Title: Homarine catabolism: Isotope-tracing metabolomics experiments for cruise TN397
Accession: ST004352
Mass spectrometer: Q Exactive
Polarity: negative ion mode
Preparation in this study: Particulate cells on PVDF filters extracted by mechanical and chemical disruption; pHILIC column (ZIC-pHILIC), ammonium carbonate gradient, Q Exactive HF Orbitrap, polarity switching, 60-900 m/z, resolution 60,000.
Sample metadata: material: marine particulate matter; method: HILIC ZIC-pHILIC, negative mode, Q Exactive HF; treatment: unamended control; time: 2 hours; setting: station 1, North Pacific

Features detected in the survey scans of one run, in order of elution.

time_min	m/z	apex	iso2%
3.57	164.0653	6.6e4	-
3.57	97.0033	5.2e4	-
3.59	162.0666	3.6e5	-
3.59	135.0667	3.2e5	-
3.59	139.0061	2.7e5	-
3.59	160.0621	1.7e5	-
3.59	152.0457	1.2e5	-
3.59	155.0355	1.1e5	-
3.59	239.1057	1.0e5	-
3.59	99.0553	7.9e4	-
3.59	96.0444	7.8e4	-
3.59	119.0478	6.8e4	-
3.60	150.0664	6.1e5	-
3.60	171.0669	5.8e5	-
3.60	157.0512	5.5e5	-
3.60	90.0086	5.2e5	-
3.60	96.0556	5.2e5	-
3.60	107.0240	5.0e5	-
3.60	93.0083	4.0e5	-
3.60	173.0826	3.8e5	-
3.60	172.0622	3.8e5	-
3.60	116.0244	3.6e5	-
3.60	177.0775	3.6e5	-
3.60	149.0460	3.4e5	-
3.60	144.0558	3.4e5	-
3.60	121.0397	3.4e5	-
3.60	198.0781	2.5e5	-
3.60	187.0620	1.8e5	-
3.60	146.0351	1.8e5	-
3.60	119.0240	1.7e5	-
3.60	165.0775	1.7e5	-
3.60	202.0731	1.7e5	-
3.60	117.0197	1.7e5	-
3.60	110.0430	1.6e5	-
3.60	173.0462	1.6e5	-
3.60	95.0603	1.5e5	-
3.60	122.0713	1.5e5	-
3.60	191.0933	1.4e5	-
3.60	164.0822	1.4e5	-
3.60	115.0291	1.4e5	-
3.60	187.0733	1.3e5	-
3.60	147.0303	1.2e5	-
3.60	61.0366	1.2e5	-
3.60	243.0999	9.5e4	-
3.60	178.0728	8.6e4	-
3.60	176.0935	7.7e4	-
3.60	103.0291	7.4e4	-
3.60	227.1048	6.9e4	-
3.60	158.0352	6.9e4	-
3.60	93.0196	6.7e4	-
3.60	154.0614	6.7e4	-
3.60	218.1045	6.4e4	-
3.60	151.0505	6.2e4	-
3.60	187.0812	5.7e4	-
3.60	126.0663	5.5e4	-
3.60	189.0889	5.5e4	-
3.60	159.0303	5.2e4	-
3.60	205.0728	4.8e4	-
3.60	180.0774	4.8e4	-
3.62	158.0465	1.8e5	-
3.62	158.0715	1.1e5	-
3.62	169.0513	1.1e5	-
3.62	179.0569	8.3e4	-
3.62	230.1047	7.7e4	-
3.62	237.0892	6.8e4	-
3.63	210.0783	1.3e5	-
3.63	156.0559	1.2e5	-
3.63	146.0545	1.1e5	-
3.63	82.9598	8.1e4	-
3.63	61.0049	7.5e4	-
3.63	157.0114	5.9e4	-
3.63	172.0510	5.3e4	-
3.65	61.0011	4.7e5	-
3.65	176.0572	8.2e4	-
3.65	124.0777	5.2e4	-
3.66	215.0998	5.4e4	-
3.70	193.0727	7.4e4	-
3.71	170.9962	6.5e4	-
3.73	172.9573	9.1e4	-
3.73	96.0193	6.8e4	-
3.73	208.6119	5.2e4	-
3.76	96.9837	9.4e4	-
3.76	182.9964	8.6e4	-
3.76	123.0302	7.0e4	-
3.76	249.0981	5.7e4	-
3.77	76.9688	4.5e5	-
3.77	154.0614	8.0e4	-
3.77	293.1763	6.8e4	-
3.77	199.1700	6.8e4	-
3.77	117.0910	6.3e4	-
3.77	238.1278	5.5e4	-
3.77	224.0941	5.3e4	-
3.79	180.0773	5.3e4	-
3.83	207.0659	4.0e5	-
3.83	229.0843	6.3e4	-
3.85	215.0924	1.4e5	-
3.85	163.0757	7.9e4	-
3.87	211.0972	2.3e5	-
3.90	99.0077	5.7e4	-
3.91	208.1102	2.5e5	-
